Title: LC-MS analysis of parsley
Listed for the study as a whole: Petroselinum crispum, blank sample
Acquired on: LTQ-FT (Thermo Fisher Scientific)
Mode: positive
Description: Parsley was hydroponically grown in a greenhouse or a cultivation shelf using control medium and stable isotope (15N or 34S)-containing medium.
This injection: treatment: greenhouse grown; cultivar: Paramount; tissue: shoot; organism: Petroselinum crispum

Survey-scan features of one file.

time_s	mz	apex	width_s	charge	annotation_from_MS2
3289	625.1539	1.7e6	15	1
3289	642.1818	2.5e5	17	1
3298	309.0968	1.4e5	21	1
3300	490.1706	2.4e5	21	1
3302	1083.4277	1.8e5	32	1
3332	655.1660	2.2e5	17	1
3336	617.1860	1.1e6	23	1
3336	634.2129	7.7e5	21	1
3338	453.1392	3.5e5	23	1
3347	559.1438	2.7e6	25	1
3347	395.0971	7.8e5	23	1
3347	1117.2853	2.7e5	19	1
3349	576.1705	1.6e6	27	1
3349	1134.3112	2.3e5	23	1
3365	490.1707	2.2e5	17	1
3385	634.2124	3.9e6	24	1
3387	1250.3976	8.1e5	22	1
3387	634.1953	1.4e5	26	1
3391	1069.3213	9.0e5	20	1
3391	678.3069	5.2e5	14	1
3393	453.1386	5.7e6	24	1
3393	617.1857	5.6e6	24	1
3393	471.1496	1.7e6	24	1
3393	1233.3698	1.0e6	20	1
3393	905.2735	7.9e5	20	1
3395	721.1990	3.4e5	18	1
3400	1175.3268	7.6e5	14	1
3400	847.2312	4.9e5	14	1
3400	1192.3552	4.5e5	12	1
3400	1011.2791	3.6e5	12	1
3402	490.1714	1.6e5	23	1
3410	436.1242	2.2e5	34	-
3412	576.1708	2.9e6	38	1
3414	395.0968	6.6e6	30	1
3414	559.1440	5.2e6	30	1
3414	1118.2878	1.3e6	28	1
3414	807.1996	3.0e5	28	1
3416	789.1877	1.9e6	26	1
3416	413.1078	1.4e6	32	1
3416	953.2369	7.0e5	28	1
3416	1183.2813	1.4e5	26	1
3418	559.1315	1.9e5	32	-
3420	1117.2823	2.3e6	28	-
3426	1134.3103	1.1e6	32	1
3444	833.2493	3.8e5	16	1
3448	473.1441	1.5e5	19	1
3504	305.1018	2.6e5	19	1
3510	490.1706	1.8e5	21	1
3517	735.2114	9.6e5	17	1
3528	559.1444	1.9e5	25	1
3549	634.2128	1.7e5	24	1
3553	801.2229	1.5e5	15	1
3586	559.1442	3.1e5	26	1
3589	576.1708	2.4e5	26	1
3850	926.4660	3.3e5	15	1
3857	316.2844	1.6e5	13	1
4219	550.2577	2.9e5	15	1
4230	228.1957	1.5e5	22	1
4301	247.0600	2.1e5	24	1
4317	217.0494	7.3e5	26	1
4323	694.3997	4.9e5	16	1
4323	677.3735	2.5e5	18	1
4350	599.4089	2.8e5	22	1
4372	404.2062	5.1e5	21	1
4372	387.1798	4.3e5	19	1
4372	790.3793	2.4e5	19	1
4372	811.3084	1.4e5	23	1
4394	504.3163	5.0e5	16	1
4396	469.2793	1.8e5	18	1
4412	505.1640	1.6e6	17	1
4414	253.0827	1.9e5	19	1
4416	253.0855	8.7e6	19	1
4431	253.0856	1.8e6	10	-
4447	724.4320	1.4e5	18	1
4462	259.1804	1.6e5	21	1
4466	680.4058	2.5e5	19	1
4483	636.3797	4.1e5	19	1
4502	592.3534	5.0e5	19	1
4523	548.3276	4.8e5	20	1
4533	317.1018	2.9e5	24	1
4544	287.0875	1.8e5	25	-
4546	287.0908	1.1e7	23	1
4546	573.1754	4.3e5	21	1
4548	504.3017	4.6e5	21	1
4552	746.2807	1.9e5	15	1
4575	460.2752	4.7e5	20	1
4589	220.1694	8.3e5	12	-
4595	439.3314	4.7e5	19	1
4595	518.3236	2.0e5	21	1
4597	220.1694	1.0e6	11	1
4604	416.2490	2.1e5	23	1
4645	1102.8193	1.9e5	18	1
4645	1102.5689	1.4e5	21	2
4690	209.1170	8.4e5	15	1
4694	250.1436	4.8e5	26	1
4696	194.0937	1.8e5	28	-
4699	478.2921	7.7e5	19	1
4701	209.1171	9.2e5	21	1
4727	359.2212	8.1e5	21	1
4727	341.2109	3.6e5	21	1
4727	376.2479	2.1e5	21	1
4765	672.4156	4.5e5	19	1
4765	655.3895	2.8e5	19	1
4775	478.2920	8.6e5	20	1
4829	520.3390	8.5e5	22	1
4831	234.1851	4.3e5	16	1
4838	234.1851	3.5e5	12	-
4849	583.4142	1.4e5	17	1
4865	532.3475	3.5e5	21	1
4916	520.3388	2.0e6	22	1
4981	433.2579	1.2e6	22	1
4981	450.2847	5.3e5	24	1
4993	373.2368	2.9e6	19	1
4993	355.2265	1.4e6	19	1	C23H31O3+
4993	390.2637	6.2e5	19	1
4993	745.4682	1.6e5	14	1
4995	395.2193	1.6e5	23	1
4995	767.4499	1.4e5	21	1
4997	371.2217	4.1e5	23	1
5002	826.5231	1.6e5	15	1
5008	454.2922	1.3e6	22	1
5033	450.2848	1.5e5	23	1
5080	343.2263	7.3e5	21	1
5178	248.2008	1.9e5	24	1
5188	301.1066	9.5e5	22	1
5215	496.3389	2.0e6	26	1
5245	271.0961	2.6e6	25	1
5247	541.1856	1.4e5	21	1
5305	534.2944	1.4e5	19	1
5452	352.2480	2.4e5	22	1
5467	726.4424	1.4e5	17	1
5515	888.5316	1.8e5	53	1
5708	645.4005	2.0e5	35	1
5710	663.4109	2.8e5	37	1
5715	698.4461	1.7e6	41	1
5752	710.4472	3.9e5	21	1
5756	371.2212	9.5e5	21	1
5756	393.2037	2.0e5	25	1
5878	738.4304	5.4e5	22	1
5898	694.4037	8.3e5	20	1
5919	650.3776	9.2e5	19	1
5940	606.3514	1.3e6	19	1
5946	617.4206	2.2e5	37	-
5956	599.4099	4.4e5	55	1
5960	562.3252	2.3e6	22	1
5960	545.3003	1.5e5	22	1
5960	567.2821	1.5e5	19	1
5962	583.2560	1.7e5	19	1
5962	938.5647	1.4e5	25	1
5972	700.4645	2.0e5	37	1
5972	633.4160	1.9e5	41	1
5979	518.2989	2.5e6	23	1
5979	523.2555	3.0e5	23	1
5979	539.2296	2.3e5	20	1
5979	501.2736	2.2e5	21	1
6003	479.2291	2.2e5	21	1
6003	457.2471	2.0e5	20	1
6003	495.2031	1.5e5	21	1
6005	474.2728	1.6e6	21	1
6009	794.5057	4.9e5	14	1
6013	430.2468	1.2e6	11	1
6013	435.2028	1.8e5	11	1
6023	386.2211	1.4e5	12	1
6035	972.5795	2.1e5	11	1
6039	726.4783	1.3e6	21	1
6041	794.5063	2.2e5	13	1
6043	615.4043	1.1e6	47	1
6045	928.5519	7.4e5	11	1
6054	738.4804	2.1e5	18	1
6058	884.5237	2.1e6	12	1
6060	905.4561	1.8e5	13	1
6065	618.4289	2.5e5	11	1
6071	840.4975	5.1e6	11	1
6071	861.4294	5.1e5	11	1
6075	452.2439	1.5e5	13	1
6084	796.4437	2.4e5	12	1
6085	796.4718	1.0e7	12	1
6085	817.4031	8.6e5	12	1
6085	779.4485	3.2e5	11	1
6085	801.4299	2.9e5	11	1
6094	780.5282	2.5e5	10	1
6097	752.4456	1.6e7	12	1
6097	645.3713	1.8e5	12	1
6099	773.3765	1.5e6	12	1
6099	757.4031	7.3e5	11	1
6099	735.4217	4.5e5	12	1
6099	755.4472	3.3e5	12	1
6099	766.4643	1.6e5	12	1
6105	643.5892	1.6e5	18	1
6106	666.6054	1.4e5	22	1
6111	691.3958	6.1e5	10	1
6112	708.4196	2.2e7	13	1
6112	729.3500	2.3e6	13	1
6112	713.3768	1.4e6	11	1
6112	601.3453	3.7e5	11	1
6112	722.4381	3.7e5	10	1
6112	736.4541	1.7e5	10	1
6126	664.3937	2.9e7	13	1
6126	685.3244	2.9e6	13	1
6126	669.3508	2.2e6	11	1
6126	557.3187	7.2e5	10	1
6126	678.4121	7.0e5	10	1
6126	647.3695	5.5e5	10	1
6126	692.4281	2.5e5	10	1
6126	748.4548	2.3e5	8	1
6126	731.4399	1.7e5	8	1
6126	734.4393	1.5e5	8	1
6136	778.5140	1.7e5	7	1
6140	620.3674	3.2e7	15	1
6140	641.2978	3.5e6	15	1
6140	625.3239	2.8e6	13	1
6140	634.3852	1.1e6	12	1
6140	513.2923	1.0e6	10	1
6140	704.4282	5.1e5	9	1
6140	648.4016	4.8e5	10	1
6140	690.4131	3.3e5	9	1
6140	603.3435	3.1e5	10	1
6140	687.4129	2.3e5	9	1
6140	673.3974	1.4e5	10	1
6142	623.3697	7.2e5	13	1
6150	708.4227	1.4e5	14	1
6156	576.3411	2.6e7	16	1
6156	590.3579	1.5e6	13	1
6156	469.2653	1.3e6	11	1
6156	660.4009	8.4e5	10	1
6156	604.3744	6.8e5	13	1
6156	646.3854	5.7e5	10	1
6156	643.3858	2.2e5	8	1
6156	629.3702	1.8e5	10	1
6158	581.2968	3.8e6	16	1
6158	597.2708	3.1e6	14	1
6158	576.3568	2.6e5	16	1
6158	576.3114	2.0e5	14	1
6167	664.3960	3.0e5	11	1
6169	535.3158	2.0e5	8	-
6172	532.3149	2.0e7	14	1
6172	425.2391	7.6e5	11	1
6174	616.3737	1.3e6	13	1
6174	602.3586	6.6e5	11	1
6174	599.3593	1.7e5	10	1
6174	585.3435	1.4e5	11	1
6175	553.2449	2.7e6	14	-
6175	546.3314	2.0e6	14	1
6175	560.3474	9.5e5	14	1
6175	532.3283	2.1e5	14	1
6175	532.2896	1.5e5	14	-
6177	537.2707	4.2e6	16	1
6177	555.2433	3.5e5	13	1
6182	491.3160	7.8e5	8	1
6182	620.3691	5.2e5	11	1
6184	513.2983	2.9e5	8	1
6184	898.5436	2.2e5	11	1
6189	489.2844	2.1e5	14	-
6191	488.2885	1.4e7	13	1
6191	493.2441	2.3e6	15	1
6191	509.2183	1.7e6	13	1
6191	502.3048	1.3e6	15	1
6191	572.3469	1.1e6	13	1
6191	516.3208	6.9e5	15	1
6191	558.3316	5.1e5	12	1
6191	381.2126	4.0e5	12	1
6195	494.2453	1.6e5	14	1
6198	576.3422	5.6e5	13	1
6198	854.5167	2.9e5	14	1
6207	639.4032	1.4e5	17	1
6209	617.4201	1.2e6	15	1
6212	810.4902	2.4e5	16	1
6214	465.1927	3.7e5	10	1
6215	444.2624	2.9e6	12	1
6215	449.2187	3.3e5	14	1
6215	532.3162	3.3e5	14	-
6215	445.2629	2.4e5	12	1
6215	458.2791	1.8e5	14	1
6215	528.3211	1.6e5	14	1
6227	766.4639	1.9e5	15	1
6234	615.4053	4.6e5	46	1
6236	599.4087	1.1e7	18	1
6236	583.4156	2.5e5	18	1
6236	435.2899	1.5e5	35	1
6261	926.5854	4.6e5	22	1
6265	1031.6395	5.7e5	14	1
6265	536.3740	3.1e5	16	1
6267	505.3307	2.7e6	16	1
6267	527.3133	8.9e5	18	1
6267	1026.6843	3.5e5	10	1
6267	543.2879	3.3e5	14	1
6267	550.3900	1.7e5	14	1
6279	583.4153	1.5e5	20	1
